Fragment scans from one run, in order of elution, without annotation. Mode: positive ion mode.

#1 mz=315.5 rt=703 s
strong (>30%): 181.3 269.4
medium (5-30%): 81.2 95.2 109.2 121.2 223.4 249.4 251.4 267.5

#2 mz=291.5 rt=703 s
strong (>30%): 119.2 193.3 263.4 273.5 291.5
medium (5-30%): 81.2 107.2 147.2 291.4 291.5

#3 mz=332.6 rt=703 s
strong (>30%): 269.4
medium (5-30%): 181.3 223.4 251.4 270.4 283.5 332.7
weak (<5%): 121.2 187.3 233.4

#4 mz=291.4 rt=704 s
strong (>30%): 119.2 193.3 263.4 273.5 291.5
medium (5-30%): 81.2 131.2 145.2 147.2 291.4

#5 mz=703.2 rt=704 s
strong (>30%): 145.2
medium (5-30%): 87.1 117.2 173.5 703.2
weak (<5%): 89.1 123.2 146.2 203.3 503.8

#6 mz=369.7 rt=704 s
strong (>30%): 324.6 369.8
medium (5-30%): 97.2 125.2 153.2 193.3 203.3 253.4 325.7 337.5

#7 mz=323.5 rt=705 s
strong (>30%): 165.3 263.4 273.5 283.5 291.4 291.5
medium (5-30%): 109.2 137.2 323.5 323.5

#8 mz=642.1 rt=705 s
strong (>30%): 593.0 610.0 642.1
medium (5-30%): 564.9 594.0 611.0 641.9
weak (<5%): 560.9 565.9 625.0

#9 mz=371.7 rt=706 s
strong (>30%): 69.1 81.2 83.2 95.2 97.2 109.2 123.2 305.5 323.5 331.5

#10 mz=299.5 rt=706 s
strong (>30%): 249.4 267.5
medium (5-30%): 57.1 81.2 85.1 95.2 99.2 123.2 137.2 221.4

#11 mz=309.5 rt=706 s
strong (>30%): 59.1 67.1 71.2 81.2 95.2 109.2 165.3 277.5 277.5 291.5

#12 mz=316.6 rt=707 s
strong (>30%): 267.5
medium (5-30%): 81.2 99.2 137.2 221.4 239.4 249.4 268.5 281.5 316.6

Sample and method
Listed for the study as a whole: Synechococcus, environmental samples
Instrument: Orbitrap ID-X
Sample: extract: PPL solid-phase extraction; method: Orbitrap ID-X, positive mode, MS2
Data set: DOM Interlab-LCMS 2021 - lab13
Keywords: DOM, Interlab study
